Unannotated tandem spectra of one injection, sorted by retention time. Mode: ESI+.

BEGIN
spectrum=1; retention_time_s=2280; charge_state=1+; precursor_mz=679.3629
Product m/z;Int.
213.1777;14
373.4411;14
505.9528;15
549.2618;21
555.5060;14
594.3879;26
617.4426;35
621.4028;26
623.3669;17
636.5248;19
647.6128;14
657.3989;21
661.5717;100
662.5638;62
END

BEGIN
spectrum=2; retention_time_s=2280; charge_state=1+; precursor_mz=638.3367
Product m/z;Int.
164.9613;2
176.0287;2
208.8986;2
337.0234;5
393.0854;7
394.0901;7
495.1955;2
525.1779;9
526.1828;25
581.2409;11
582.2449;100
END

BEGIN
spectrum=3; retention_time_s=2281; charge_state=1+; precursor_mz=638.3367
Product m/z;Int.
207.1720;2
507.3845;2
526.2604;5
553.3995;3
575.5474;3
581.3611;16
582.3888;100
586.6400;3
619.8826;4
620.6147;5
621.4556;50
629.8228;5
END

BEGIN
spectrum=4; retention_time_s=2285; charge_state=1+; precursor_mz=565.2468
Product m/z;Int.
215.0862;3
241.2312;2
271.1653;12
279.0969;9
335.1562;9
371.1516;2
424.4911;3
453.1799;9
509.2445;100
546.7870;3
547.5144;11
END

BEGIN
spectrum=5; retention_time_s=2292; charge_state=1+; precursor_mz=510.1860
Product m/z;Int.
223.0516;19
224.0549;12
237.0792;100
238.0798;32
239.0757;77
279.1155;6
280.1169;4
313.0952;2
397.0624;2
398.0620;3
419.3480;2
453.1201;6
454.1252;13
510.1870;21
END

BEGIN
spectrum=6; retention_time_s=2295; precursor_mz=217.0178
Product m/z;Int.
111.0086;8
129.1602;11
155.0515;71
156.9784;100
157.9540;21
161.1560;55
173.0626;76
173.8843;15
175.1598;6
176.1666;13
199.1935;64
200.2071;14
END

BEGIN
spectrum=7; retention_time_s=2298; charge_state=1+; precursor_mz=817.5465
Product m/z;Int.
219.1131;10
457.3137;2
459.3064;3
479.3449;5
575.2904;6
576.3285;78
632.3372;100
688.4850;15
799.6136;3
END

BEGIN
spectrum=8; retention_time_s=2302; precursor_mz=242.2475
Product m/z;Int.
109.0152;15
125.1021;14
142.0387;22
180.1293;13
181.1783;20
182.0398;58
183.0708;21
187.1995;19
197.1242;39
200.9118;8
214.2223;8
224.1680;75
225.1899;100
225.8803;16
END

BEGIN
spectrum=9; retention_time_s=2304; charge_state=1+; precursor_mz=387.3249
Product m/z;Int.
95.1106;3
173.1442;14
183.1353;3
191.2410;4
201.1015;100
202.0566;10
211.2337;4
219.2624;4
243.2646;4
303.2411;5
327.1468;3
329.3673;4
337.8286;3
370.4505;7
END

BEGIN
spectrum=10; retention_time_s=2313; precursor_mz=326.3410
Product m/z;Int.
169.1116;2
174.9309;2
191.0980;2
195.0581;2
211.1342;2
241.1184;3
251.0107;21
266.0525;2
266.8228;2
268.1798;3
284.2540;5
308.2900;11
309.2865;4
326.3424;100
END

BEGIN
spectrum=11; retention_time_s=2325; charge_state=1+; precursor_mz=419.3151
Product m/z;Int.
71.0126;8
85.0577;23
113.1081;6
127.0653;81
141.0750;8
148.9807;13
261.0969;11
275.1238;100
279.1513;2
289.1387;12
293.1832;42
307.1830;3
401.4825;3
END

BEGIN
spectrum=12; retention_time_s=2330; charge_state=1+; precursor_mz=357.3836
Product m/z;Int.
174.9563;5
213.1110;16
258.9880;11
271.8700;6
282.1869;9
297.1340;6
298.2015;9
299.3477;8
312.2868;100
325.2404;12
329.9224;7
339.3302;80
340.2976;48
348.1891;12
END

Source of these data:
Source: Homo sapiens
Acquired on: LTQ Orbitrap Velos
Preparation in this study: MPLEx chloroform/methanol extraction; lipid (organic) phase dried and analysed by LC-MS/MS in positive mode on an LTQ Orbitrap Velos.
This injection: treatment: MERS-CoV expressing RFP infection; method: lipidomics, positive mode; material: Calu-3 2B4 cells; time: 12 hours
Title: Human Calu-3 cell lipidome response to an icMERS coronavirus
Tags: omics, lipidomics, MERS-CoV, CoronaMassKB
